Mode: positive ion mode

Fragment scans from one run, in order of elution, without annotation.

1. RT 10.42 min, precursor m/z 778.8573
725.8379[1815], 726.1719[964], 759.5226[616],
774.5233[1467], 774.8630[10000], 775.1958[6606],
775.5378[2808], 775.8665[743], 776.5272[549],
778.8660[1581]

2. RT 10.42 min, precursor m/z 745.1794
99.0814[196], 101.0949[324], 286.8584[248],
325.2169[256], 726.1658[245], 741.5055[344],
742.5156[305], 742.8744[322], 743.5342[333],
745.1786[10000]

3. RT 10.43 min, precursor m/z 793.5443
81.0309[839], 267.1729[1183], 554.3721[868],
774.5334[1018], 789.2078[1902], 789.5397[8998],
789.8632[8297], 790.2128[2142], 791.5558[1183],
793.5396[10000]

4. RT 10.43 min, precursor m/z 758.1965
99.0803[4753], 433.2770[5327], 460.2997[7539],
505.2961[5166], 563.3818[6313], 752.5323[4753],
754.8378[10000], 755.1851[6802], 755.5128[6885],
758.1934[4917]

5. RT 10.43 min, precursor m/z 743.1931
364.2483[1200], 725.8234[1696], 726.1676[1232],
739.2603[1569], 740.0115[1328], 740.1668[4673],
740.2430[2080], 740.5036[10000], 740.8381[7378],
741.1829[3809]

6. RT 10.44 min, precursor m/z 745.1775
175.1330[202], 409.2630[221], 495.8192[208],
725.4977[493], 725.8262[285], 741.1787[397],
742.1454[202], 742.9792[216], 743.5284[333],
745.1790[10000]

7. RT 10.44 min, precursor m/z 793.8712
244.1696[1091], 774.2022[1367], 774.5361[830],
789.5443[2443], 789.8705[3688], 790.2040[1966],
790.5592[1797], 790.8950[1014], 792.2249[1167],
793.8745[10000]

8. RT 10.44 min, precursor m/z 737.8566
267.1776[10000], 409.2656[6597], 467.3028[6807],
505.3324[5815], 679.4656[7021], 718.2231[6099],
734.0330[7871], 734.8282[5889], 735.1618[8867],
735.8254[9360]

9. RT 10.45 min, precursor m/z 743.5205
621.4255[1910], 704.1313[2096], 725.4925[2042],
740.1692[9497], 740.5098[10000], 740.7463[1936],
740.8409[7451], 741.1776[4429], 741.5062[4880],
743.5130[2307]

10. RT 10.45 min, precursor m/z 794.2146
745.1824[742], 745.5241[945], 774.5264[2416],
774.8557[802], 789.8793[945], 790.2123[981],
790.5446[873], 791.8947[921], 792.5580[1052],
794.2104[10000]

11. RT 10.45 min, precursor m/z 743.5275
99.0842[1276], 117.0893[1501], 409.2627[1276],
679.4572[2407], 737.4860[1522], 739.9988[1626],
740.1753[5288], 740.5059[10000], 740.8414[5640],
741.1692[2386]

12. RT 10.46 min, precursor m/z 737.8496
117.0895[8848], 186.1263[5610], 267.1735[7412],
525.8582[5034], 554.3699[4749], 621.4143[4749],
734.8307[5396], 735.1622[10000], 735.5023[4531],
735.8384[4531]

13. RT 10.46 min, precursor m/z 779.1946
725.4985[1749], 725.8289[2350], 759.5174[2720],
759.8436[1520], 760.1933[1326], 774.8661[3462],
775.1980[10000], 775.5325[4646], 775.8607[1501],
779.2019[3586]

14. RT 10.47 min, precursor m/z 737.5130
175.1335[5508], 267.1742[4250], 305.8690[4590],
421.9555[4250], 525.3555[4397], 734.0380[6328],
734.8157[5698], 735.1666[10000], 735.4967[8501],
737.5107[4880]

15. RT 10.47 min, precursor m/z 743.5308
496.3248[2441], 739.5028[2676], 740.0011[1912],
740.1743[5737], 740.2426[4207], 740.4973[5527],
740.8403[10000], 741.0242[3589], 741.1762[3560],
743.5233[4971]

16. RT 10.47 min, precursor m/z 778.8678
725.8258[1412], 759.5375[1705], 759.8649[2507],
760.5309[1272], 774.5356[2456], 774.8668[10000],
775.1981[9185], 775.5361[2595], 775.8724[1565],
778.8644[6274]

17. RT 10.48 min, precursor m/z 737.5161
244.1612[6748], 247.8348[8945], 267.1761[8701],
438.2851[7153], 447.2957[7725], 467.8090[9023],
734.8304[8374], 735.1652[10000], 735.4950[7075],
737.5149[7559]

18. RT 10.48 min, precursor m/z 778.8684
725.8257[1188], 759.5240[1744], 759.8551[1658],
774.5309[3545], 774.8593[10000], 775.2023[7798],
775.2819[851], 775.4786[840], 775.5358[2988],
778.8636[4624]

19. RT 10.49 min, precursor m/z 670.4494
206.1441[3037], 232.9998[3037], 643.4346[3305],
667.1927[6699], 667.4041[3305], 667.4753[5270],
667.7795[5537], 667.9865[3037], 668.5032[3483],
670.4542[10000]

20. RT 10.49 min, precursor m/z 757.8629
363.9174[3203], 554.3820[2759], 576.3990[3103],
641.4564[3252], 679.4491[3301], 754.5248[7930],
754.8463[10000], 755.0291[3794], 755.1757[4778],
755.5171[7095]

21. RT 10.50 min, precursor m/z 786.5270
759.8564[6000], 760.1783[8276], 760.8499[2833],
782.5079[3167], 783.5346[4833], 783.8662[6667],
784.0499[3555], 784.1991[10000], 784.5706[7557],
784.8697[2779]
